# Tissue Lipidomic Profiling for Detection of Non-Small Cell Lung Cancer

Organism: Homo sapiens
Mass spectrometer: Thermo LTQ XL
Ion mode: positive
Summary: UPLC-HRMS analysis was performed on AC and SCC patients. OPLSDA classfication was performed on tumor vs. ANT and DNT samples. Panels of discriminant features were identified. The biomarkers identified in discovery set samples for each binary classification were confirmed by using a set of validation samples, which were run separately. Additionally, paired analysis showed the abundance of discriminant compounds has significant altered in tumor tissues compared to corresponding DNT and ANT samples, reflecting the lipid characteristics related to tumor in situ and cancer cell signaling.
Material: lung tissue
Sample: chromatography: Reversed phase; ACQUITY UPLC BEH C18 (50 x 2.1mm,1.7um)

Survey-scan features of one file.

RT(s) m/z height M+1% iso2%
274 269.2109 6.7e5 - -
274 672.4909 6.5e5 - -
274 628.5864 6.1e5 - -
274 816.5364 5.8e5 - -
274 707.4838 4.3e5 - -
274 329.3244 4.1e5 - -
276 834.5939 1.6e6 48 -
276 591.4986 1.4e6 - -
276 700.4877 1.3e6 - -
276 171.1491 8.6e5 - -
276 751.5818 6.7e5 - -
276 843.5134 4.8e5 - -
277 803.5195 1.3e6 - -
277 562.5670 1.2e6 39 -
277 821.5295 9.3e5 - -
277 1169.7129 7.1e5 62 -
277 659.4851 6.2e5 - -
277 799.6311 5.9e5 - -
277 847.6254 5.5e5 - -
277 785.5104 5.4e5 - -
277 738.5840 4.9e5 - -
277 885.5471 4.2e5 - -
277 198.1852 4.0e5 - -
277 767.5766 4.0e5 - -
278 643.5339 9.4e5 - -
278 747.4766 6.6e5 - -
278 368.3885 6.3e5 - -
278 467.3731 5.2e5 - -
278 901.5418 5.0e5 - -
278 590.5984 4.5e5 - -
278 721.5024 4.2e5 - -
278 564.5351 4.0e5 - -
279 710.5559 4.4e6 40 15
279 490.4616 2.7e6 28 -
279 508.4724 2.4e6 47 -
279 530.4544 1.5e6 35 -
279 592.5013 6.9e5 - -
279 597.4877 5.9e5 - -
279 960.7539 3.6e5 - -
281 776.5799 4.6e6 54 -
281 731.4813 6.5e5 - -
281 175.3871 5.9e5 - -
281 787.6030 4.7e5 - -
281 159.0417 4.3e5 - -
282 589.4826 1.4e6 38 -
282 846.6056 1.2e6 - -
282 620.5008 1.0e6 46 -
282 136.0215 6.0e5 - -
282 518.4933 4.1e5 - -
282 686.1813 3.9e5 - -
283 728.5221 5.5e6 44 -
283 631.4918 2.0e6 40 -
283 812.5173 9.8e5 83 -
283 613.4816 6.8e5 - -
283 1065.6556 5.4e5 87 -
283 596.4917 5.2e5 - -
283 871.6258 5.1e5 - -
283 799.5250 4.3e5 - -
283 104.1074 3.6e5 - -
284 788.5439 3.6e6 51 -
284 670.5611 2.5e6 - -
284 738.5424 2.2e6 43 -
284 776.5217 2.0e6 55 -
284 860.6073 1.1e6 - -
284 630.4783 1.1e6 - -
284 653.4746 9.6e5 48 -
284 261.2423 6.8e5 - -
284 711.5878 5.6e5 - -
284 574.4912 5.2e5 - -
284 716.5665 3.6e5 - -
285 806.5303 5.2e5 - -
285 762.5303 5.2e5 - -
285 209.0808 3.9e5 - -
285 798.6043 3.6e5 - -
286 584.5611 2.3e6 50 -
286 852.5512 1.9e6 57 -
286 815.5993 5.7e5 - -
286 691.4884 4.1e5 - -
288 671.5647 1.3e6 - -
290 699.5157 3.9e6 - -
290 675.5171 2.8e6 - -
290 900.5591 2.1e6 57 -
290 883.5318 8.3e5 49 -
290 822.6065 6.9e5 - -
290 793.4973 4.2e5 - -
290 199.1805 3.9e5 - -
290 830.6308 3.7e5 - -
291 626.5359 1.2e6 52 -
291 792.5817 4.6e5 - -
291 862.5697 4.4e5 - -
292 103.1121 3.9e6 - -
292 709.5737 7.6e5 - -
292 119.1069 6.4e5 - -
292 274.0918 3.7e5 - -
293 122.1258 1.3e6 - -
293 708.5755 3.8e5 - -
294 682.5606 1.5e6 - -
294 142.1226 3.9e5 - -
296 668.5452 3.6e6 47 -
296 681.4718 3.1e6 46 -
